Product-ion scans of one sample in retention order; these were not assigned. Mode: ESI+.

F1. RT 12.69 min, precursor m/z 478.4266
STRONG: 186.1493, 154.1230
WEAK: 109.1014, 137.0964, 446.4006, 95.0857

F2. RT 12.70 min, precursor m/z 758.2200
STRONG: 299.0620
MEDIUM: 359.0294, 167.0558, 91.0576, 239.0954, 225.0435, 344.9773
WEAK: 355.0708, 149.0452, 415.0376, 429.0895, 285.0099, 281.0511, 221.0849, 503.1088, 283.0307, 342.9977, 341.0186

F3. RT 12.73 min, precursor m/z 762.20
STRONG: 91.0576, 355.0709, 299.0617, 357.0687, 285.0095, 301.0597
MEDIUM: 356.0712, 225.0433, 300.0623, 287.0074, 167.0558, 223.0643, 361.0276, 286.0096
WEAK: 359.0278, 239.0955, 371.1033, 149.0451

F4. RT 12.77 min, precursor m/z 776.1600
STRONG: 445.0843, 359.0292
MEDIUM: 91.0576, 237.0795, 299.0619, 355.0707, 371.0656, 181.0714, 285.0103, 167.0560, 357.0142
WEAK: 225.0435, 238.0805, 223.0645, 149.0453, 342.9984, 429.0902, 163.0610

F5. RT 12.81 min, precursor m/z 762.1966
STRONG: 299.0617, 91.0576, 355.0709, 357.0688, 225.0433, 301.0592
MEDIUM: 285.0090, 223.0643, 356.0705, 300.0618, 167.0556, 287.0078, 359.0294, 361.0264, 371.0645, 226.0441, 149.0454, 286.0097

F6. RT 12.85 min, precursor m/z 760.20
STRONG: 299.0617, 355.0706, 285.0097
MEDIUM: 91.0575, 225.0434, 223.0642, 359.0292, 167.0557, 371.1028, 429.0895
WEAK: 301.0595, 281.0507, 371.0642, 300.0625, 373.0818, 283.0291, 268.9782, 239.0958

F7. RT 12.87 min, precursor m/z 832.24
STRONG: 355.0708, 299.0619, 91.0575, 239.0954
MEDIUM: 285.0098, 167.0558, 359.0294, 225.0435, 221.0848, 344.9775
WEAK: 149.0451, 418.9959, 415.0373, 281.0508, 373.0814, 268.9783, 429.0887, 283.0315

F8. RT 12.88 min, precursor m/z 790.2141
STRONG: 237.0797
MEDIUM: 445.0840, 359.0286
WEAK: 181.0713, 311.0974, 91.0575, 371.0670, 167.0556, 357.0140, 225.0434, 163.0609, 299.0619, 107.0525, 223.0644

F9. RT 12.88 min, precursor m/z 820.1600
STRONG: 418.9958, 91.0575
MEDIUM: 299.0615, 167.0558, 355.0697, 489.0564, 225.0436, 344.9782, 285.0105, 223.0638, 415.0385, 149.0455
WEAK: 359.0292, 400.9837, 563.0728, 239.0943, 475.0034, 114.0734

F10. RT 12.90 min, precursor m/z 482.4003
STRONG: 482.3987, 81.0703
MEDIUM: 227.2005, 107.0857, 95.0856, 121.1015
WEAK: 138.0916, 109.1013, 93.0702, 108.0810, 149.1332, 105.0701, 79.0545, 135.1167, 123.1171, 137.1329, 124.0762, 414.3386

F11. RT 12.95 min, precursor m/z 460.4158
STRONG: 136.1124, 119.0858
MEDIUM: 168.1386, 151.1120, 93.0701, 91.0544
WEAK: 310.3106, 428.3901, 95.0856, 138.1282, 81.0700, 110.0967, 117.0701, 109.1015, 125.0964, 133.1014, 83.0857, 107.0855

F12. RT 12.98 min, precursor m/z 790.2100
STRONG: 237.0797, 445.0844
MEDIUM: 359.0292, 371.0648
WEAK: 91.0575, 181.0711, 357.0136, 311.0971, 167.0561, 107.0524, 223.0640, 225.0433, 342.9974, 149.0455, 519.1038, 163.0611

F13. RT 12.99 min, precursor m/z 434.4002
STRONG: 136.1124, 284.2949, 119.0860, 168.1388
MEDIUM: 93.0703, 151.1116
WEAK: 142.1596, 91.0543, 133.1019, 110.0966, 161.1616, 271.0131

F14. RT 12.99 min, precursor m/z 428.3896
STRONG: 119.0858
MEDIUM: 136.1123
WEAK: 91.0545, 93.0701

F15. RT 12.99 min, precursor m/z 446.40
STRONG: 154.1230
MEDIUM: 93.0701, 119.0857, 136.1121, 95.0858, 137.0965, 310.3105
WEAK: 91.0545, 110.0967, 109.1014, 97.1014, 83.0858, 133.1016, 150.1276, 275.2734, 293.2855, 107.0858, 81.0703

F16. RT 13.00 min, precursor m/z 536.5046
STRONG: 262.2531
WEAK: 280.2635, 94.0652, 518.4942, 250.2529, 81.0701, 119.0856, 95.0857, 133.1014

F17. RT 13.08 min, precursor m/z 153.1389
STRONG: 153.1388, 89.0021
WEAK: 112.0180, 98.0074, 117.9596, 101.0113, 135.9703, 140.9756, 79.9968, 118.9675, 100.0143, 88.0044

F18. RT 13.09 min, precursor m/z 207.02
STRONG: 115.9643
MEDIUM: 133.9749
WEAK: 184.0019, 156.9911, 165.9914, 116.9721

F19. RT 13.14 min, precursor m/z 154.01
STRONG: 84.9599, 112.9668, 90.0009
MEDIUM: 101.0114, 89.0021, 113.9638, 130.9777, 99.0063, 141.9588, 113.0168, 102.9704
WEAK: 119.9575, 130.9891, 99.9872, 131.9746, 112.9784, 89.9508, 148.9772

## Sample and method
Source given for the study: environmental samples
Instrument: Q Exactive
Preparation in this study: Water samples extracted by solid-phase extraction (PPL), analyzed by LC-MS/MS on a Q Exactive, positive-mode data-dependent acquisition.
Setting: coral reef, Moorea
Extract: solid-phase extraction (PPL)
Material: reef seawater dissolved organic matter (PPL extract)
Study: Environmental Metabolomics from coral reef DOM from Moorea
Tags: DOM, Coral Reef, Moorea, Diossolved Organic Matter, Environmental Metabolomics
